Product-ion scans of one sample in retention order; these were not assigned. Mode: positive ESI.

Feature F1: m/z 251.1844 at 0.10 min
# mass	rel_int
59.050	0.42
98.984	0.10
101.060	0.07
120.057	0.20
130.966	0.03
149.023	1.00
162.100	0.04
177.055	0.05
194.941	0.17
233.189	0.04

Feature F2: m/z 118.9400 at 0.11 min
# mass	rel_int
57.070	0.04
72.938	0.19
90.948	0.14
91.055	1.00
118.943	0.03

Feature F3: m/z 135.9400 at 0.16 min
# mass	rel_int
56.943	0.10
72.938	0.28
73.065	1.00
74.069	0.08
74.953	0.09
89.060	0.22
90.948	0.32
95.049	0.05
107.049	0.06
118.942	0.12

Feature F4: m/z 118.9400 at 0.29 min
# mass	rel_int
72.938	0.22
78.998	0.03
90.948	0.17
91.054	1.00
102.013	0.07
118.943	0.04

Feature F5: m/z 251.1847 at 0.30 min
# mass	rel_int
59.050	0.32
95.086	0.04
98.985	0.07
101.060	0.07
120.057	0.13
121.101	0.03
145.102	0.03
149.023	1.00
194.941	0.12

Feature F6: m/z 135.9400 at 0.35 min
# mass	rel_int
56.943	0.12
72.938	0.34
73.065	1.00
74.069	0.07
74.953	0.10
89.060	0.21
90.948	0.30
95.050	0.06
107.049	0.07
118.943	0.16

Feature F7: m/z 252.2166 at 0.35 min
# mass	rel_int
59.050	0.53
73.065	0.28
101.060	0.29
113.964	0.54
120.057	0.13
149.023	1.00
150.027	0.09
154.967	0.09
212.037	0.15
230.048	0.15

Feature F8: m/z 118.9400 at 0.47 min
# mass	rel_int
72.938	0.09
90.948	0.09
91.055	1.00
102.013	0.06

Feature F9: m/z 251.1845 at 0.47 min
# mass	rel_int
59.050	0.33
95.086	0.04
98.984	0.10
101.060	0.06
120.057	0.14
149.023	1.00
150.027	0.04
177.055	0.04
194.941	0.09
233.191	0.05

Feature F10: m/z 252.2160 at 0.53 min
# mass	rel_int
59.050	0.61
73.065	0.15
90.024	0.09
98.985	0.13
101.060	0.32
113.964	0.48
120.057	0.14
149.023	1.00
150.027	0.14
230.048	0.31

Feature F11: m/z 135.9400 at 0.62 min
# mass	rel_int
56.943	0.10
72.938	0.28
73.065	1.00
74.069	0.07
74.953	0.08
89.060	0.24
90.948	0.35
95.049	0.05
107.049	0.07
118.943	0.13

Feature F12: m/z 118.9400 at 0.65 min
# mass	rel_int
56.943	0.04
72.938	0.26
78.997	0.07
90.948	0.17
91.054	1.00
118.943	0.07

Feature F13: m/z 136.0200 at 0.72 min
# mass	rel_int
56.943	0.18
72.938	0.52
73.065	1.00
74.069	0.14
74.953	0.15
89.060	0.22
90.948	0.56
95.086	0.03
118.943	0.19
136.021	0.44

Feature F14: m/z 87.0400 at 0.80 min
# mass	rel_int
58.066	0.12
59.050	0.27
70.066	1.00

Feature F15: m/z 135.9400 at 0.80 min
# mass	rel_int
56.943	0.12
72.938	0.24
73.065	1.00
74.069	0.07
74.953	0.09
89.060	0.23
90.948	0.27
95.050	0.05
107.049	0.05
118.943	0.13

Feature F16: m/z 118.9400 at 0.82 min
# mass	rel_int
72.938	0.16
78.997	0.04
90.948	0.10
91.054	1.00
92.058	0.03
118.943	0.03

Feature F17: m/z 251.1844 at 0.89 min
# mass	rel_int
59.050	0.31
88.076	0.04
95.086	0.03
98.984	0.11
101.060	0.12
120.057	0.18
149.023	1.00
150.027	0.04
177.054	0.04
194.941	0.11

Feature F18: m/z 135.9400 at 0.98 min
# mass	rel_int
56.943	0.07
60.022	0.04
72.937	0.25
73.065	1.00
74.953	0.05
75.880	0.04
89.060	0.17
90.948	0.37
118.943	0.18

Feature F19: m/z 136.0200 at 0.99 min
# mass	rel_int
56.943	0.21
72.938	0.68
73.065	1.00
74.069	0.13
74.953	0.17
89.060	0.19
90.948	0.81
95.049	0.06
118.942	0.32
136.021	0.68

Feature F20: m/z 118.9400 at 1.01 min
# mass	rel_int
56.943	0.06
72.938	0.16
78.998	0.08
90.948	0.10
91.054	1.00
97.008	0.06
102.013	0.08
118.943	0.03

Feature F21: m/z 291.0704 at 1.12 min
# mass	rel_int
84.960	0.75
174.900	0.56
192.910	0.44
214.917	1.00
220.905	0.53
232.928	0.80
235.008	0.43
245.036	0.44
248.899	0.55
272.903	0.49

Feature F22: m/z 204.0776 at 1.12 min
# mass	rel_int
85.014	0.19
103.024	0.28
131.019	0.43
145.017	0.22
163.027	0.24
175.081	1.00
176.083	0.61
177.078	0.29
187.081	0.54
204.078	0.73

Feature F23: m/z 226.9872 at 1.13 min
# mass	rel_int
84.960	0.30
98.975	0.17
105.034	0.84
131.019	0.35
187.081	0.60
190.943	0.37
204.051	0.25
205.091	0.51
208.954	1.00
209.029	0.54

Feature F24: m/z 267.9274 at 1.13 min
# mass	rel_int
84.960	0.36
174.900	0.37
192.910	0.32
202.895	0.23
202.970	0.32
214.917	0.25
220.905	0.27
220.981	1.00
221.982	0.21
248.899	0.25

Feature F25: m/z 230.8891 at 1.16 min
# mass	rel_int
84.960	0.11
131.055	0.11
159.086	0.20
175.045	0.24
177.097	0.37
203.112	1.00
204.114	0.08
208.954	0.14
213.096	0.10
221.123	0.17

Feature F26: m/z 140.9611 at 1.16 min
# mass	rel_int
82.014	1.00
83.015	0.22
84.012	0.12
88.953	0.10
100.025	0.79
101.008	0.05
101.025	0.18
102.022	0.11
113.964	0.14
118.035	0.08

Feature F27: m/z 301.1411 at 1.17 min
# mass	rel_int
84.960	1.00
198.890	0.45
214.918	0.54
216.900	0.62
216.950	0.43
231.020	0.43
232.021	0.27
232.927	0.40
236.921	0.32
301.140	1.00

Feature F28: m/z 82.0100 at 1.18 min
# mass	rel_int
58.998	0.10
62.024	0.07
71.030	1.00
80.035	0.28

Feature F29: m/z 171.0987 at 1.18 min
# mass	rel_int
84.012	0.13
84.960	0.57
88.953	0.28
102.022	0.11
108.961	0.09
109.959	0.39
112.006	0.71
130.016	1.00
131.019	0.26
171.099	0.39

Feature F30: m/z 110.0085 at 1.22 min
# mass	rel_int
56.965	1.00
68.983	0.04
70.013	0.25
79.018	0.93
87.004	0.05
88.023	0.41

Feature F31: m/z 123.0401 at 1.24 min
# mass	rel_int
68.983	0.40
69.983	0.04
79.018	0.07
82.014	0.04
86.993	1.00
87.994	0.10
100.025	0.04
105.003	0.53
106.004	0.05

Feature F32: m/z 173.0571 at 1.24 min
# mass	rel_int
60.056	0.07
82.014	0.09
86.993	0.07
100.024	0.08
105.003	0.03
110.009	0.74
128.019	1.00
132.998	0.08
146.029	0.05
150.059	0.03

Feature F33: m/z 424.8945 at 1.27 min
# mass	rel_int
84.960	0.13
90.977	0.66
128.019	0.08
157.083	0.20
214.917	0.11
216.951	0.16
220.934	1.00
232.928	0.14
288.922	0.22
301.140	0.14

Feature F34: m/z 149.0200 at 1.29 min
# mass	rel_int
59.050	0.05
73.065	0.13
84.960	0.37
103.024	0.10
112.006	0.06
121.028	0.16
130.016	0.08
131.019	0.22
132.102	0.07
149.023	1.00

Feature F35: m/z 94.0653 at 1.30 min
# mass	rel_int
58.998	0.11
62.024	0.07
71.030	1.00
72.028	0.08
77.009	0.04
80.035	0.18
82.014	0.22
94.065	0.16

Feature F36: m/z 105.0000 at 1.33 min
# mass	rel_int
60.081	0.08
68.983	0.71
69.983	0.05
86.993	1.00
87.994	0.06
105.003	0.36

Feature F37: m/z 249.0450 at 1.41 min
# mass	rel_int
114.092	0.10
129.003	1.00
143.019	0.62
147.013	0.49
155.019	0.12
159.014	0.13
161.029	0.13
161.096	0.34
189.024	0.82
249.045	0.18

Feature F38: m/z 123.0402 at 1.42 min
# mass	rel_int
68.983	0.25
79.018	0.04
86.993	1.00
87.994	0.09
105.003	0.72
106.004	0.07

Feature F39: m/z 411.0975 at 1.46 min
# mass	rel_int
143.019	0.17
155.019	0.10
167.019	0.08
185.029	0.16
227.040	0.21
231.035	0.12
245.050	1.00
246.052	0.14
249.045	0.08
291.056	0.21

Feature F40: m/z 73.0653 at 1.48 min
# mass	rel_int
55.055	0.15
56.050	0.10
56.966	0.60
57.168	0.06
70.557	0.07
73.065	1.00

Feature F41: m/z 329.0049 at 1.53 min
# mass	rel_int
91.055	0.24
97.029	0.04
98.984	1.00
149.023	0.16
186.968	0.04

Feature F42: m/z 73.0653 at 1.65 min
# mass	rel_int
62.050	0.17
64.082	0.20
68.740	0.17
68.761	0.21
73.065	1.00

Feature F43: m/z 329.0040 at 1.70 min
# mass	rel_int
91.055	0.21
98.984	1.00
114.091	0.04
149.024	0.13
259.947	0.04
264.874	0.09

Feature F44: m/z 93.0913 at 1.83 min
# mass	rel_int
56.966	1.00
71.030	0.15
75.027	0.48
84.996	0.06
91.055	0.17

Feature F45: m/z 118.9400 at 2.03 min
# mass	rel_int
57.070	0.04
72.938	0.13
90.948	0.09
91.054	1.00

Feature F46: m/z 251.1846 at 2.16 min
# mass	rel_int
59.050	0.32
72.919	0.04
88.076	0.04
98.984	0.14
101.060	0.05
120.057	0.17
149.023	1.00
177.054	0.06
194.942	0.06
229.001	0.31

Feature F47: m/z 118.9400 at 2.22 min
# mass	rel_int
56.943	0.06
72.938	0.17
78.997	0.07
90.948	0.13
91.055	1.00
92.058	0.03
102.013	0.07
118.943	0.07

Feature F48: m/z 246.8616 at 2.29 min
# mass	rel_int
98.985	0.04
114.091	0.21
148.990	0.07
224.928	0.16
229.001	1.00
230.001	0.04
230.981	0.04

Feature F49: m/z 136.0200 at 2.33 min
# mass	rel_int
56.943	0.33
72.938	0.73
73.065	1.00
74.068	0.08
74.953	0.27
89.060	0.12
90.020	0.05
90.948	0.67
118.942	0.33
136.021	0.70

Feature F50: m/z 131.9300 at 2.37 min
# mass	rel_int
60.045	0.05
72.938	1.00
73.065	0.16
88.005	0.06
90.948	0.23
113.964	0.76
115.075	0.06

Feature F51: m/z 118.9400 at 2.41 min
# mass	rel_int
57.071	0.03
72.938	0.12
78.998	0.08
90.948	0.12
91.055	1.00
97.008	0.03
102.013	0.07
118.943	0.04

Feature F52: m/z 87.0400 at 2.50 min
# mass	rel_int
56.965	0.16
70.066	1.00
84.087	0.15

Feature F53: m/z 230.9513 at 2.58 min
# mass	rel_int
72.918	0.07
79.911	0.06
101.060	0.09
109.102	0.08
111.044	0.10
113.964	0.08
127.112	0.11
129.055	0.07
167.974	1.00

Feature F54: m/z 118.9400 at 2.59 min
# mass	rel_int
72.938	0.08
90.948	0.06
91.054	1.00
100.112	0.03
118.943	0.04

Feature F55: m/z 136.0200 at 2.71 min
# mass	rel_int
56.943	0.19
59.050	0.04
72.938	0.35
73.065	1.00
74.069	0.15
74.953	0.17
89.060	0.24
90.948	0.44
118.942	0.23
136.021	0.60

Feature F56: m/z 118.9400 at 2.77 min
# mass	rel_int
72.937	0.12
78.997	0.03
90.948	0.04
91.055	1.00

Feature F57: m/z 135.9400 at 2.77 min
# mass	rel_int
56.943	0.14
72.938	0.31
73.065	1.00
74.069	0.05
74.953	0.12
89.060	0.23
90.948	0.28
95.049	0.05
107.049	0.04
118.942	0.13

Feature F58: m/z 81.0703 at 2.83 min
# mass	rel_int
79.055	0.75
81.070	1.00

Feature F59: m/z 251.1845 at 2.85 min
# mass	rel_int
59.050	0.39
95.086	0.03
98.985	0.09
101.060	0.09
120.057	0.20
149.023	1.00
150.027	0.04
177.054	0.05
194.941	0.04
233.189	0.03

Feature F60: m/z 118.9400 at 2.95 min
# mass	rel_int
56.943	0.06
72.938	0.12
78.997	0.05
90.948	0.10
91.055	1.00

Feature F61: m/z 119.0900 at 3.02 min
# mass	rel_int
56.943	0.03
72.938	0.10
78.998	0.04
90.948	0.11
91.054	1.00
102.013	0.08

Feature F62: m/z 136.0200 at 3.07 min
# mass	rel_int
56.943	0.20
72.938	0.48
73.065	1.00
74.069	0.11
74.953	0.24
89.060	0.17
90.948	0.65
118.942	0.25
119.086	0.04
136.021	0.74

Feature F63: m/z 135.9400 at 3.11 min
# mass	rel_int
56.943	0.11
72.938	0.34
73.065	1.00
74.069	0.09
74.953	0.11
89.060	0.20
90.948	0.42
95.049	0.08
107.049	0.08
118.943	0.16

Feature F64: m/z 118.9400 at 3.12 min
# mass	rel_int
72.938	0.12
90.948	0.07
91.054	1.00
118.943	0.03

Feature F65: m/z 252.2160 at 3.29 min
# mass	rel_int
59.050	0.56
96.045	0.36
98.984	0.09
101.060	0.15
113.964	0.17
120.057	0.28
141.995	0.12
149.023	1.00
150.027	0.25
230.048	0.10

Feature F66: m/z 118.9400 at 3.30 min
# mass	rel_int
56.943	0.06
72.938	0.18
78.998	0.06
90.948	0.13
91.055	1.00
92.058	0.03
102.013	0.05
118.943	0.07

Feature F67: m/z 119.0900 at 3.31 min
# mass	rel_int
56.943	0.03
72.938	0.13
78.997	0.03
90.948	0.11
91.055	1.00
92.058	0.04
97.008	0.03
102.013	0.08

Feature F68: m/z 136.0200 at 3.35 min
# mass	rel_int
56.943	0.28
72.938	0.70
73.065	1.00
74.069	0.14
74.953	0.22
89.060	0.13
90.948	0.73
118.943	0.35
119.086	0.03
136.021	0.58

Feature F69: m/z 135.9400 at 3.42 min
# mass	rel_int
56.943	0.14
72.938	0.40
73.065	1.00
74.953	0.14
81.070	0.04
89.060	0.17
90.948	0.34
95.049	0.05
107.050	0.04
118.943	0.14

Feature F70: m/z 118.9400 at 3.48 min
# mass	rel_int
56.943	0.04
72.938	0.15
78.997	0.04
90.948	0.11
91.055	1.00
100.112	0.04
102.013	0.08

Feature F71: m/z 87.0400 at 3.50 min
# mass	rel_int
56.965	0.22
59.050	0.29
70.066	1.00
72.937	0.15

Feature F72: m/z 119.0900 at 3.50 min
# mass	rel_int
56.943	0.04
72.938	0.18
78.998	0.08
90.948	0.10
91.054	1.00
97.008	0.04
102.013	0.05

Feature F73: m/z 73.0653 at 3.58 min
# mass	rel_int
73.029	0.30
73.065	1.00

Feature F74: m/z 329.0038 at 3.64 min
# mass	rel_int
91.054	0.23
98.984	1.00
149.023	0.10
174.992	0.03
236.878	0.04
264.872	0.04

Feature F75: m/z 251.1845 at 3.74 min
# mass	rel_int
59.050	0.39
98.984	0.11
101.060	0.04
120.057	0.20
137.096	0.05
149.023	1.00
150.026	0.05
177.055	0.05
194.941	0.04
233.191	0.04

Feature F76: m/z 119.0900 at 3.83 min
# mass	rel_int
56.943	0.05
72.938	0.14
78.998	0.06
90.948	0.14
91.055	1.00
102.013	0.07

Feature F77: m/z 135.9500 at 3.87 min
# mass	rel_int
56.943	0.16
72.938	0.37
73.065	1.00
74.069	0.08
74.953	0.13
89.060	0.19
90.948	0.36
95.050	0.05
107.049	0.06
118.943	0.17

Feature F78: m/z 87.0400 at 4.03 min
# mass	rel_int
56.965	0.22
59.050	0.20
60.081	0.18
70.066	1.00

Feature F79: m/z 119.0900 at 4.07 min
# mass	rel_int
56.943	0.07
72.938	0.18
78.998	0.08
90.948	0.14
91.055	1.00
97.008	0.05
102.013	0.06

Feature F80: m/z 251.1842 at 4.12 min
# mass	rel_int
59.050	0.36
98.984	0.06
101.060	0.10
109.101	0.03
120.057	0.19
149.023	1.00
177.054	0.06
232.922	0.04
233.190	0.03

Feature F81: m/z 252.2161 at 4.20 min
# mass	rel_int
59.050	0.47
73.065	0.11
98.984	0.06
101.060	0.19
113.935	0.05
113.964	0.28
120.057	0.25
149.023	1.00
150.027	0.13

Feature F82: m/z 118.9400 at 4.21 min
# mass	rel_int
72.938	0.20
78.997	0.07
90.948	0.12
91.054	1.00
97.008	0.03
118.943	0.04

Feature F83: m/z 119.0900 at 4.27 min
# mass	rel_int
56.943	0.06
72.938	0.22
78.998	0.07
90.948	0.14
91.055	1.00
102.013	0.04

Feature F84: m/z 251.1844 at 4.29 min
# mass	rel_int
59.050	0.46
98.984	0.06
101.060	0.10
120.057	0.19
149.023	1.00
177.054	0.03
187.004	0.03
224.092	0.03
233.189	0.05

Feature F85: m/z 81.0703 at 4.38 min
# mass	rel_int
79.055	0.81
81.070	1.00

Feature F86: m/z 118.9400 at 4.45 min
# mass	rel_int
72.938	0.14
90.948	0.06
91.055	1.00
118.943	0.07

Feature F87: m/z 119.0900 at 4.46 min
# mass	rel_int
56.943	0.03
72.938	0.18
78.997	0.07
90.948	0.11
91.054	1.00
102.013	0.06

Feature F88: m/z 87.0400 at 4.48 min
# mass	rel_int
56.965	0.16
59.050	0.19
70.066	1.00
72.937	0.15

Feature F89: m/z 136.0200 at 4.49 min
# mass	rel_int
56.943	0.30
72.938	0.80
73.065	0.94
73.960	0.05
74.068	0.07
74.953	0.28
89.060	0.11
90.948	1.00
118.943	0.33
136.021	0.74

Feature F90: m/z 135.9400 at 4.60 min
# mass	rel_int
56.943	0.14
72.938	0.35
73.065	1.00
74.069	0.04
74.953	0.16
89.060	0.19
90.948	0.38
91.055	0.03
107.049	0.03
118.943	0.14

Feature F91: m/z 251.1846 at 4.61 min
# mass	rel_int
59.050	0.34
73.065	0.04
98.985	0.05
120.057	0.20
137.096	0.04
149.023	1.00
150.027	0.05
177.055	0.04
194.940	0.04
233.190	0.04

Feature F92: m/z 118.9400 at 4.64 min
# mass	rel_int
56.943	0.04
72.938	0.15
90.948	0.12
91.055	1.00
102.013	0.06

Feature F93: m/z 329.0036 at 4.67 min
# mass	rel_int
91.054	0.32
98.984	1.00
114.091	0.04
134.974	0.04
149.024	0.13
198.975	0.03
208.883	0.04
236.878	0.05
246.861	0.06
264.873	0.16

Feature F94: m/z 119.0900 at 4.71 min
# mass	rel_int
56.943	0.03
72.938	0.13
78.997	0.05
90.948	0.10
91.054	1.00
97.007	0.03
102.013	0.03

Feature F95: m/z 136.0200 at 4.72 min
# mass	rel_int
55.935	0.04
56.943	0.22
72.938	0.65
73.065	1.00
74.069	0.12
74.953	0.18
89.060	0.19
90.948	0.75
118.943	0.29
136.021	0.58

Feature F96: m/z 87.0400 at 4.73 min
# mass	rel_int
56.965	0.22
59.050	0.24
60.081	0.14
70.066	1.00

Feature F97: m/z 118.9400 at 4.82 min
# mass	rel_int
56.943	0.04
72.938	0.26
90.948	0.17
91.054	1.00
102.013	0.03
118.943	0.05

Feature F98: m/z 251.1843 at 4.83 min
# mass	rel_int
59.050	0.33
90.022	0.04
98.984	0.11
101.060	0.06
120.057	0.22
149.023	1.00
152.047	0.03
161.097	0.03
220.883	0.04
233.190	0.04

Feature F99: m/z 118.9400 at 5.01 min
# mass	rel_int
72.938	0.16
78.998	0.06
90.948	0.11
91.055	1.00

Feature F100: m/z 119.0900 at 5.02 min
# mass	rel_int
72.938	0.16
78.998	0.06
90.948	0.11
91.055	1.00
102.014	0.07

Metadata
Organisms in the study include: Bacteria, Fungi
Instrument: Q Exactive Plus
Preparation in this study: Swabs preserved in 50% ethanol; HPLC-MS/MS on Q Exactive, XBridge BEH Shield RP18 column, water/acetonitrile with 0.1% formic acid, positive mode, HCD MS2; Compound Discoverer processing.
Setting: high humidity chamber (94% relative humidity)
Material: building material coupon swab
Project: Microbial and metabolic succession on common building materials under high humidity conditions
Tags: metabolomics, built environment
